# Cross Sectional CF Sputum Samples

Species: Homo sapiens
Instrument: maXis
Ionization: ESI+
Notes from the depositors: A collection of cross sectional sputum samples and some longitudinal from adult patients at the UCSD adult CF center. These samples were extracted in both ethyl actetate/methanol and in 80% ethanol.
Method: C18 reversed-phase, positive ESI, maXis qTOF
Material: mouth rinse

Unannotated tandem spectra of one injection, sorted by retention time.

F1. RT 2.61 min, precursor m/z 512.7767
Mass	rel. int.
147.0783	25.1
151.0905	16.8
227.1062	15.4
244.1276	100.0
245.1277	22.9
246.1361	20.0
287.0820	13.1
356.1999	14.1
374.2094	13.7
380.2260	29.7
382.7679	13.9
402.2077	38.9
439.7641	15.2
453.8934	13.9
465.7479	20.0
472.2140	13.7
493.2115	14.1
512.7751	33.5

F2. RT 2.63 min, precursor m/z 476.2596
Mass	rel. int.
155.0794	16.5
197.1062	18.6
227.1017	16.0
244.1278	20.5
255.1145	14.8
271.1484	31.5
311.6735	18.6
341.1801	100.0
346.1828	20.5
366.1358	14.8
370.2248	15.3
395.2319	15.5
403.2237	15.8
412.2281	27.3
446.7350	16.5
468.7198	16.7
469.7078	16.2
476.2559	57.2

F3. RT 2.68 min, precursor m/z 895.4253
Mass	rel. int.
155.0806	11.7
155.1169	9.2
244.1292	12.8
331.1623	11.6
363.1593	8.7
380.1886	12.2
409.7439	10.4
438.1978	9.2
565.2704	16.5
652.3010	37.1
653.3094	11.6
720.4062	9.0
741.3501	14.2
874.4451	10.3
874.4926	14.7
877.3990	15.6
878.3755	8.7
895.4288	100.0

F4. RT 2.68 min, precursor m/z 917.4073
Mass	rel. int.
204.0942	16.3
244.1228	16.0
455.1647	16.3
459.7183	16.0
479.1682	16.6
530.2015	18.8
632.1822	19.1
652.3130	16.3
679.1319	21.3
768.3526	19.8
823.6907	15.4
839.4090	17.2
846.3115	16.3
872.1657	16.0
874.4789	21.0
875.4661	15.4
897.4519	15.4
917.3978	100.0

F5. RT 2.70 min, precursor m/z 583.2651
Mass	rel. int.
112.9145	14.3
127.0861	24.1
147.0739	14.9
223.1791	12.8
229.0890	19.1
244.1283	100.0
245.1343	19.3
252.1314	13.0
274.9690	12.8
321.7092	13.2
342.1332	14.0
360.1803	12.8
397.2249	15.7
447.1969	14.1
451.2290	13.0
459.7268	15.5
460.6735	13.0
527.7052	14.3

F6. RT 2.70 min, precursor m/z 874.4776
Mass	rel. int.
252.1329	20.6
478.2766	15.5
480.2960	9.2
503.0349	8.8
515.9666	9.0
598.6801	9.0
625.3383	10.4
631.3414	29.6
632.3508	12.3
633.3548	9.5
652.2673	10.4
666.3141	10.6
705.4717	10.2
719.6025	11.3
720.4039	10.2
721.4136	13.8
810.7227	9.3
874.4724	100.0

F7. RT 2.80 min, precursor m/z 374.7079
Mass	rel. int.
110.0704	18.6
113.0687	13.0
127.0869	49.4
179.0581	14.9
185.1000	50.6
185.1213	14.4
186.1034	17.2
195.1125	39.3
220.1160	14.9
237.1387	25.3
244.1267	20.9
254.1615	100.0
282.1505	17.6
341.1789	81.6
342.1800	18.6
342.2215	13.4
349.1850	15.9
368.1314	13.6

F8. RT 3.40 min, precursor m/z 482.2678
Mass	rel. int.
84.0833	84.5
110.0730	75.3
114.0348	52.6
118.9457	56.7
126.0562	52.6
135.9866	52.6
160.0438	100.0
177.8156	69.1
184.9826	80.4
197.1149	53.6
230.0109	59.8
279.1385	53.6
328.0876	61.8
337.0981	84.5
339.1948	78.3
350.0538	56.7
351.0750	50.5
422.8940	56.7

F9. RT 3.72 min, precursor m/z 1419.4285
Mass	rel. int.
160.0437	4.1
350.1163	12.0
351.1203	5.1
352.1147	3.5
354.7419	3.0
372.0985	100.0
373.1012	27.1
374.1006	6.2
721.2100	14.4
722.2126	8.6
1349.1744	3.3

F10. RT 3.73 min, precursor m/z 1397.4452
Mass	rel. int.
126.0537	12.1
191.0843	11.5
241.9685	11.9
338.0458	13.7
350.1133	100.0
351.1183	43.6
352.1116	20.5
353.1823	9.8
372.0998	38.5
373.1066	11.2
374.0916	15.9
699.2252	66.9
700.2300	23.9
700.3491	10.8
701.2310	21.7
721.2057	13.3
1266.2550	10.4
1298.1874	13.3

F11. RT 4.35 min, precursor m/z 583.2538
Mass	rel. int.
86.0986	9.1
134.0188	8.9
135.0190	10.6
164.9310	8.5
175.0353	8.3
176.0651	8.1
231.0735	8.9
235.1100	8.3
251.0699	11.5
286.0695	8.8
303.1203	100.0
304.1244	19.3
305.1336	10.6
321.1253	17.1
347.0603	9.4
426.9141	8.8
436.2099	8.1
514.0006	8.8

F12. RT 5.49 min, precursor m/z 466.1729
Mass	rel. int.
83.0492	19.5
125.1380	8.5
129.0712	9.0
133.0835	9.2
173.0941	8.7
176.1122	9.8
203.0135	11.2
233.0353	9.6
240.0488	8.6
284.1020	10.1
287.1189	9.5
301.0438	9.5
337.0210	74.7
337.0832	9.3
338.0274	15.6
338.0931	9.2
393.0824	100.0
394.0920	29.0

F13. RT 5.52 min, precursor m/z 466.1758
Mass	rel. int.
83.0510	12.0
93.0739	13.8
135.0077	10.2
147.1173	12.7
171.1877	9.8
173.0995	12.0
175.0246	12.0
176.0333	10.5
176.0649	19.7
189.1669	14.6
211.0509	17.0
261.9384	11.1
327.0548	11.6
337.0205	75.8
378.1422	9.6
382.0800	10.7
393.0876	100.0
394.0909	13.6

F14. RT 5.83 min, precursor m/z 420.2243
Mass	rel. int.
118.0874	5.2
138.9230	5.5
139.0917	5.4
147.1145	5.8
171.0211	4.4
176.0279	4.7
189.0309	100.0
190.0360	9.5
191.0392	4.9
208.0321	4.6
228.0101	4.4
245.0929	26.9
245.1421	4.6
246.1015	12.4
274.9195	4.9
275.0810	4.6
314.9914	4.3
337.1106	4.5

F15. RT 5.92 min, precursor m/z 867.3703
Mass	rel. int.
141.0376	3.1
167.0670	3.1
211.0567	3.9
333.0827	3.1
351.1532	3.1
382.4183	3.3
437.1890	7.1
438.1938	3.6
439.1938	3.3
453.1659	100.0
454.1703	31.3
455.1693	13.0
456.1744	4.5

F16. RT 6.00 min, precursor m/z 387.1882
Mass	rel. int.
96.0937	8.9
98.9875	10.2
106.0718	8.4
147.0013	7.9
157.1041	9.8
175.0153	100.0
176.0162	24.1
184.8528	9.6
227.0491	10.8
227.1196	8.1
231.0834	35.8
233.7371	8.1
275.0703	22.9
276.0797	13.3
328.7395	9.1
331.1318	35.1
332.1396	15.2
339.0884	8.2

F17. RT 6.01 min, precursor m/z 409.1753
Mass	rel. int.
89.0583	7.5
133.0632	9.9
140.0761	6.7
163.0726	8.6
177.0134	7.5
184.9800	9.3
208.9741	7.5
215.9220	7.0
222.9628	9.3
224.9143	9.6
250.9251	7.7
256.7909	7.5
263.0854	7.9
275.1508	9.3
309.1521	6.6
367.8995	6.5
384.2596	11.3
409.1740	100.0

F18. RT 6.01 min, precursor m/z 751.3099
Mass	rel. int.
136.0748	8.3
185.0747	7.4
200.1324	7.2
279.9696	7.3
336.1229	8.9
337.1019	26.5
362.2968	8.1
363.8309	6.9
365.1357	14.6
389.3069	7.4
409.1681	13.3
437.0865	9.2
437.1945	100.0
438.1965	21.4
439.2075	10.2
516.9886	7.1
519.0880	7.3
671.3899	7.2

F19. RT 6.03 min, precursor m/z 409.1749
Mass	rel. int.
65.8825	7.8
129.0690	9.7
190.9511	11.1
195.0299	10.3
197.0172	17.7
209.1118	12.4
229.9053	12.0
234.0138	13.7
245.0801	9.5
247.9297	9.5
263.2915	11.1
265.1301	9.5
271.0180	11.8
272.0367	9.9
306.1427	8.2
360.0788	8.8
369.1852	10.9
409.1742	100.0

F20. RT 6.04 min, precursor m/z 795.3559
Mass	rel. int.
136.0793	11.0
156.1960	11.8
184.0753	24.2
221.0581	10.9
308.9875	10.1
348.9327	10.9
356.3277	11.4
364.9500	11.8
409.1756	100.0
410.1761	43.0
411.1772	29.1
418.8401	11.4
427.1807	10.5
437.1928	62.2
438.2039	27.5
459.1904	11.2
535.8518	10.5
619.3036	10.3

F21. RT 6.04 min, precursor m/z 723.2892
Mass	rel. int.
129.1007	21.9
140.0642	21.3
157.1315	18.1
158.8782	25.7
184.0704	58.4
190.0593	20.9
196.1142	22.9
222.8884	21.3
248.9919	20.0
270.1187	19.0
309.1727	22.2
309.2741	20.0
337.1042	82.5
409.1658	45.7
410.2008	19.7
437.1976	100.0
437.2689	19.0
461.0197	21.3

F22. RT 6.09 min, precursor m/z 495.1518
Mass	rel. int.
119.0888	10.1
133.0974	11.0
135.0031	13.6
183.1485	9.3
236.9697	11.2
253.0801	12.6
303.1246	28.0
313.1316	10.7
321.1285	9.5
335.1428	9.1
421.3091	11.6
437.1916	100.0
437.7895	10.5
438.1944	25.2
439.1988	8.9
440.9429	8.9
480.2484	9.1
489.1723	10.1

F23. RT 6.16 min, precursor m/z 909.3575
Mass	rel. int.
137.9968	4.5
221.1111	4.3
267.1309	4.1
272.9620	4.0
301.1337	4.7
354.7307	4.4
399.0070	4.2
437.1913	100.0
438.1947	21.3
439.1972	7.1
471.1693	4.2
491.1295	7.3
495.1510	22.9
497.1527	7.5
498.1533	5.2
499.1651	5.4
510.1505	5.9
679.1737	4.3

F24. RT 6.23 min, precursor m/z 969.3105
Mass	rel. int.
74.0174	13.1
134.0116	14.9
295.1063	10.4
304.9747	13.9
307.9745	10.2
357.0030	12.7
402.0861	11.2
437.1917	100.0
438.1965	33.9
455.2239	14.3
507.0867	12.0
516.1063	12.4
516.1831	10.0
519.4310	10.0
537.1035	12.0
551.1549	13.1
551.2236	10.4
877.0804	11.0

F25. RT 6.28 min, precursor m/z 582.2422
Mass	rel. int.
87.0397	11.8
119.0821	9.2
135.0052	11.5
138.8760	9.4
155.0252	10.5
162.0482	10.5
167.0981	8.1
168.1166	10.0
227.0323	9.1
239.0056	9.5
244.0879	9.1
303.1200	8.3
349.1957	9.1
357.1568	8.4
437.1915	100.0
438.1952	46.1
468.9920	12.5
517.1678	9.1

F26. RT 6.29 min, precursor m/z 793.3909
Mass	rel. int.
95.0906	8.0
184.0725	12.5
186.0773	8.1
234.1502	7.8
247.2379	7.7
261.1568	7.5
334.0805	7.7
359.8556	7.4
375.2403	8.1
376.9790	11.4
406.4305	7.7
437.1917	100.0
438.1952	26.0
439.2054	10.5
455.4740	7.8
605.5484	14.6
606.5519	27.0
790.6353	8.3

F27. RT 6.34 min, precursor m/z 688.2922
Mass	rel. int.
110.0724	5.5
120.0930	5.8
133.0847	8.3
135.0792	9.8
139.1353	14.4
144.1685	5.1
204.1055	5.0
272.2969	11.8
273.2932	11.6
274.0820	10.3
277.1886	5.0
282.2855	5.1
426.0963	5.4
436.3129	5.1
437.1922	100.0
438.1933	40.2
438.2945	7.0
439.1882	9.9

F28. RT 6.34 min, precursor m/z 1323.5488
Mass	rel. int.
180.0143	9.5
437.1902	55.3
438.1935	11.8
439.2020	11.1
490.1308	11.1
490.8484	10.2
491.1314	14.1
495.1516	100.0
496.1526	37.3
496.2133	10.6
497.1459	44.3
498.1465	20.8
499.1596	13.6
499.7809	13.3
509.1422	14.5
814.1110	10.4
854.1658	10.1
907.3353	14.5

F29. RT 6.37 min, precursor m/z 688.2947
Mass	rel. int.
118.0108	15.8
139.1355	12.0
140.0664	9.9
175.0428	15.6
177.1150	10.3
242.0704	10.6
269.0511	13.1
271.1093	10.3
271.1519	10.1
274.0859	9.7
278.1790	13.3
284.1221	9.5
288.3260	10.6
437.1928	100.0
437.2457	18.2
438.1933	35.4
439.1980	20.0
673.4607	10.1

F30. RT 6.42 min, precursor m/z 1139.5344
Mass	rel. int.
311.1253	34.9
312.1226	12.1
313.0504	11.0
356.8566	11.4
402.3613	13.0
428.9571	10.3
437.1919	100.0
438.2015	28.3
439.3077	10.1
589.0735	13.2
707.2046	13.8
712.5700	10.8
720.3176	19.6
721.3153	20.9
725.3301	24.8
726.3360	26.6
727.3405	15.8
743.3334	14.3

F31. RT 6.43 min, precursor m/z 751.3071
Mass	rel. int.
119.0845	8.1
125.0003	5.7
143.0894	5.8
155.9451	5.3
184.0730	8.8
185.0745	5.3
284.1190	5.3
315.7083	5.3
332.9012	5.3
337.1038	78.4
338.1078	23.4
338.3026	8.3
339.1153	10.6
415.1970	5.1
437.1939	100.0
438.1950	28.1
439.1934	7.5
628.1257	5.4

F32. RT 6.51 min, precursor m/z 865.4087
Mass	rel. int.
295.1611	5.1
393.1950	10.9
437.1992	12.1
438.1836	7.6
447.3778	5.1
448.2285	5.1
450.3301	5.9
451.2077	100.0
451.2967	9.5
451.9896	5.6
452.2132	11.8
453.0468	5.3
453.1691	45.1
453.2123	7.6
454.1747	14.3
499.9900	5.5
589.0931	5.4
691.2931	5.9

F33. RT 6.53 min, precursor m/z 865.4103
Mass	rel. int.
104.0545	11.0
198.8656	9.1
247.1162	9.5
298.0745	14.0
311.1609	12.0
393.1554	9.3
411.1131	8.8
437.1947	16.8
438.1931	14.6
451.2087	91.8
451.2605	9.8
452.2118	32.6
453.1663	100.0
453.5417	9.5
454.1729	15.0
489.1278	9.3
603.5261	13.1
605.2739	8.8

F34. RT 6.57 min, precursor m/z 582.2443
Mass	rel. int.
150.0611	6.7
164.0282	8.9
167.0411	7.4
175.0297	7.3
199.1096	7.1
201.0949	8.8
252.0595	8.1
267.1081	8.4
303.1195	11.2
305.1241	8.9
390.9159	7.4
437.1930	100.0
437.2648	7.0
438.1945	52.4
439.1946	11.9
440.3959	6.9
457.1602	7.1
485.1511	8.8

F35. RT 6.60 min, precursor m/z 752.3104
Mass	rel. int.
135.0009	9.9
184.0758	9.8
261.1349	9.1
334.1757	11.5
337.1043	64.9
338.1015	13.0
338.2744	9.9
363.3038	9.9
395.2677	9.1
395.3072	9.5
415.2166	10.2
437.1931	100.0
438.1953	28.6
503.3121	9.3
611.5494	10.6
705.4675	8.8
748.6098	10.6
749.6240	11.9

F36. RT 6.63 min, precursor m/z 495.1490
Mass	rel. int.
100.1181	16.6
124.9915	16.6
125.0693	17.6
169.0436	13.9
184.0755	12.7
205.1295	14.9
211.0250	12.3
303.1224	24.3
316.9424	12.7
336.9980	13.2
343.1125	13.0
355.1130	10.8
367.1370	15.4
437.1911	100.0
437.2649	12.5
438.1961	38.5
439.1963	28.1
471.1697	14.4

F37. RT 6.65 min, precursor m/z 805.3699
Mass	rel. int.
91.0502	3.7
119.0865	3.6
120.0909	4.6
126.0537	3.6
184.0726	10.7
277.1224	3.7
357.3112	4.7
361.2866	3.6
369.2230	3.5
381.1633	3.5
391.1670	6.7
437.1935	100.0
437.2494	3.7
438.1943	20.9
439.1919	5.2
439.2328	5.1
485.2361	3.7
636.1170	3.5

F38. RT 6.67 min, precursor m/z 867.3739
Mass	rel. int.
150.9781	6.2
219.0615	6.1
265.2562	5.6
303.8477	5.9
361.0713	6.4
437.1948	24.4
438.1954	8.2
451.2176	13.1
453.0383	9.7
453.1658	100.0
453.2256	6.2
454.1695	12.3
455.1589	8.6
543.2159	5.8
584.8932	5.8
598.1064	5.5
603.5429	10.4
671.2909	5.8

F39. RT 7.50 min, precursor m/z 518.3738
Mass	rel. int.
93.0317	29.0
119.0822	33.0
135.0003	37.5
151.0104	33.5
164.0588	29.6
176.0709	29.6
199.0367	31.3
228.1212	36.9
242.1509	29.0
287.9482	32.4
298.9539	38.1
301.1266	31.3
348.8619	37.5
349.1850	40.9
423.1552	27.8
481.3030	29.6
516.4905	44.3
518.3784	100.0

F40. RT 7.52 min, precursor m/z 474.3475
Mass	rel. int.
119.0866	14.0
139.0848	11.5
157.8499	9.9
161.0210	11.1
181.1042	9.3
185.0933	14.8
190.9537	9.1
207.0671	10.1
277.1655	9.9
280.3185	10.9
282.0953	10.9
291.2365	10.7
305.1659	13.2
305.9791	11.1
331.1117	10.1
339.2750	14.2
416.2888	11.9
474.3490	100.0

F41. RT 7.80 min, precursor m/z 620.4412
Mass	rel. int.
81.0738	18.1
119.0887	12.0
135.0007	14.5
178.1310	13.8
193.8849	11.5
269.7234	12.2
358.7745	12.8
363.3299	18.1
391.8874	16.3
437.2686	11.5
454.9571	18.1
478.3159	12.2
487.4369	11.5
490.3071	16.1
521.5948	15.3
570.3027	16.6
570.8060	14.5
620.4474	100.0

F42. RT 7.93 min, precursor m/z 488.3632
Mass	rel. int.
127.0312	6.5
136.0076	5.5
161.0608	5.9
179.0771	7.4
179.1250	7.8
184.0728	6.6
186.1174	6.8
264.1280	6.5
295.1754	6.6
305.1526	11.2
319.0768	5.5
343.9861	5.9
393.0027	6.3
413.1440	5.1
421.2607	5.2
435.0774	6.6
479.7848	5.7
488.3625	100.0

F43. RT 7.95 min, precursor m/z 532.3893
Mass	rel. int.
125.0072	32.5
134.0188	46.9
135.0029	33.7
151.0712	31.2
204.0662	36.2
235.0675	28.7
239.1386	36.9
245.8902	31.2
258.1562	35.0
300.2207	31.9
313.0054	38.8
330.2122	26.9
337.0603	41.9
349.9068	30.0
389.3501	36.9
424.0030	34.4
462.0837	26.9
532.3843	100.0

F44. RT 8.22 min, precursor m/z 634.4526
Mass	rel. int.
91.0785	40.4
140.0687	45.9
161.0376	41.1
226.0391	41.1
246.8724	37.7
274.9820	33.6
289.0927	32.9
300.0821	37.0
321.1209	37.0
357.0592	35.6
417.2745	45.9
425.4315	33.6
468.0842	39.0
533.4423	44.5
534.1404	33.6
537.3936	39.0
631.5022	32.9
634.4553	100.0

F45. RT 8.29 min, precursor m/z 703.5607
Mass	rel. int.
80.0265	11.7
86.1003	15.8
98.9895	14.5
121.0930	12.3
176.0676	11.7
184.0734	100.0
185.0733	17.8
282.2791	10.6
302.9649	14.1
308.3065	11.6
337.2740	33.6
338.2848	9.9
339.2839	28.8
340.2870	15.4
397.1351	11.9
422.3012	12.5
462.3010	10.5
561.5315	10.6

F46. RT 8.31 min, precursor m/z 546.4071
Mass	rel. int.
133.0974	10.7
135.0005	14.2
178.1231	9.3
184.0806	11.3
188.0804	14.4
193.0777	11.3
246.9041	8.9
295.1443	12.0
344.0889	11.8
405.0618	11.1
462.2412	9.8
483.9806	9.6
520.7828	12.7
543.0360	11.8
543.4020	9.8
544.0232	12.9
544.7097	10.7
546.4079	100.0

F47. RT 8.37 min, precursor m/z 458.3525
Mass	rel. int.
135.0928	7.7
135.1090	11.9
140.0591	11.6
191.0000	12.7
223.0778	8.8
258.9382	10.7
261.1259	26.5
261.2208	9.0
295.1707	10.1
357.6638	11.0
364.3492	10.3
387.9964	8.8
397.2054	10.8
453.0331	8.6
455.4142	14.3
456.5135	11.4
456.8194	10.3
458.3513	100.0

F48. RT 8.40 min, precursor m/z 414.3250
Mass	rel. int.
118.9845	18.5
125.0045	16.1
131.0889	19.7
173.0129	14.8
174.9901	14.2
176.0593	17.9
202.0600	21.8
217.1002	28.8
232.1044	17.9
235.9636	20.6
268.1875	20.9
288.0423	15.5
311.0590	20.3
353.2640	19.1
363.7236	20.3
379.4145	14.5
395.1877	14.5
414.3215	100.0

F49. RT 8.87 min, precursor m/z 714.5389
Mass	rel. int.
95.0906	13.5
97.0723	17.5
113.1299	12.6
125.0018	14.3
149.0253	14.5
155.0178	17.9
177.1081	12.8
179.1058	12.2
184.0712	100.0
269.2401	13.9
282.2786	14.5
307.9884	12.8
339.2834	12.0
371.0317	12.0
461.3091	13.0
575.5027	13.2
595.6774	14.1
656.4808	15.0

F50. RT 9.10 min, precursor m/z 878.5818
Mass	rel. int.
146.9822	14.4
184.0726	100.0
185.0774	35.6
197.1093	12.8
305.9806	33.8
457.8454	15.0
599.3328	12.5
603.5262	18.2
605.5480	14.6
627.5380	15.2
635.7969	12.5
751.5292	16.6
790.5420	13.8
806.5575	13.0
810.5950	35.2
811.6011	13.8
812.6016	14.0
818.5934	15.2

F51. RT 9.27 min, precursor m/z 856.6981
Mass	rel. int.
184.0731	100.0
185.0772	9.6
216.0703	11.0
267.9986	12.5
305.9900	13.4
386.3029	9.6
463.1380	10.3
585.5221	11.4
714.5358	15.3
732.5858	11.8
782.7340	12.5
790.5821	14.2
794.6085	12.0
796.6074	9.8
798.5077	9.9
798.6177	10.5
800.5594	9.8
854.6548	11.6

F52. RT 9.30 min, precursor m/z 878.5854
Mass	rel. int.
86.0984	11.5
137.1341	12.9
146.9802	10.8
165.1376	10.8
184.0747	100.0
185.0764	16.8
305.9816	16.3
306.0173	14.2
323.0442	11.9
325.0195	10.8
603.5231	27.1
747.4748	12.0
752.5325	13.8
808.5739	17.3
810.5963	54.3
811.5953	49.7
820.6201	11.7
876.6012	10.8

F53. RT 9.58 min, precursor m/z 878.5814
Mass	rel. int.
146.9786	17.1
169.1959	12.1
184.0734	100.0
226.0094	12.1
226.8949	11.4
306.9848	11.2
511.1643	11.6
627.5260	12.2
751.5174	25.0
752.5545	11.7
806.5651	20.6
807.5822	14.6
810.6041	44.6
811.6038	26.0
817.3873	11.2
821.6242	12.4
876.6777	20.4
878.5747	13.2

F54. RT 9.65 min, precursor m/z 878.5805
Mass	rel. int.
146.9822	23.5
184.0732	100.0
267.2766	14.5
307.1654	13.1
603.5386	14.7
604.5303	18.3
627.5276	16.5
751.5249	35.6
752.5150	15.5
753.5217	15.5
784.5706	14.5
808.5853	19.1
810.5939	34.0
811.6013	58.9
812.6162	18.5
817.6075	15.9
820.6280	13.5
820.6712	18.7

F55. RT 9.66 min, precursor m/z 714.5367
Mass	rel. int.
117.0925	8.5
121.1036	14.6
125.0023	9.4
135.1183	8.1
184.0727	100.0
189.1419	7.4
310.3021	8.2
322.3794	7.7
337.2708	11.2
338.2097	8.4
339.3037	11.6
356.8524	7.6
509.4257	8.1
577.5051	7.7
655.4570	18.8
656.4572	10.7
658.1895	7.8
670.5637	9.0

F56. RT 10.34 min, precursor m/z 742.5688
Mass	rel. int.
87.9771	6.2
146.9785	8.7
157.8000	6.3
176.0992	5.8
184.0741	100.0
185.0744	9.0
203.1241	6.2
250.1160	5.9
311.2804	6.2
440.2292	5.8
473.3033	6.3
603.5256	11.2
603.6470	6.3
605.5475	11.4
681.4808	8.7
683.4860	8.7
684.5275	6.0
742.5740	8.6

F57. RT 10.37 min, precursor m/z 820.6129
Mass	rel. int.
125.0006	16.2
146.9808	10.4
162.9323	9.9
164.9930	12.9
172.1456	11.3
184.0720	100.0
184.0982	16.0
185.0750	22.4
410.8662	11.1
435.2907	10.1
548.8306	12.9
627.5394	16.0
637.5671	10.2
758.4997	11.3
759.5224	24.4
761.5242	18.8
818.5991	16.2
820.6233	20.6

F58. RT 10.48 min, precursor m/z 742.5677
Mass	rel. int.
85.0977	9.1
86.0982	10.7
102.1027	8.6
155.1736	7.7
164.0157	8.4
176.1331	9.4
184.0739	100.0
190.0150	8.6
222.1346	8.3
361.2821	8.1
413.0939	10.0
502.3208	9.7
559.4913	9.4
603.5392	12.2
604.5261	8.0
681.4689	20.1
740.5722	12.1
742.5634	14.3

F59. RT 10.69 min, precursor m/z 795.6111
Mass	rel. int.
125.0044	8.4
135.0097	7.8
140.0803	9.7
146.0024	8.2
164.0432	10.2
184.0727	100.0
194.9980	11.7
228.9652	7.9
374.8203	9.1
391.2572	8.2
589.5545	9.3
608.9566	8.4
619.8857	8.4
735.5325	10.0
736.5372	9.7
737.5192	8.6
792.5849	12.3
795.6107	14.3

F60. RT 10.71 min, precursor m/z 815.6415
Mass	rel. int.
169.9824	9.1
184.0721	100.0
185.0788	23.3
206.1435	10.5
207.9960	26.7
222.1314	7.9
226.9499	11.9
247.2375	8.5
628.5376	11.0
635.5266	9.2
697.4932	9.7
752.5207	8.9
757.5087	8.4
758.5117	10.5
811.6122	11.2
812.5327	13.9
812.6151	11.8
815.6365	15.4

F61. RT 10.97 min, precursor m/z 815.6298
Mass	rel. int.
146.9819	13.3
176.0859	8.5
183.9942	10.3
184.0740	100.0
185.0811	13.8
189.9962	7.9
207.9980	18.4
428.8871	8.9
436.8488	8.4
605.5381	8.2
606.5613	11.0
627.5650	10.0
628.5439	16.8
753.5267	8.8
758.5248	10.4
811.5818	10.4
812.5615	8.6
812.6120	8.2

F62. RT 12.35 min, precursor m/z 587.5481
Mass	rel. int.
90.9744	12.0
104.0121	14.4
134.0233	12.0
157.0120	15.3
158.9659	12.2
200.9514	10.3
216.9183	23.9
226.9586	11.1
233.0235	14.2
260.9550	12.2
281.9386	11.5
298.0097	10.7
299.0642	15.7
301.0201	12.6
317.1977	12.6
360.1354	14.4
471.3552	10.5
587.5445	100.0
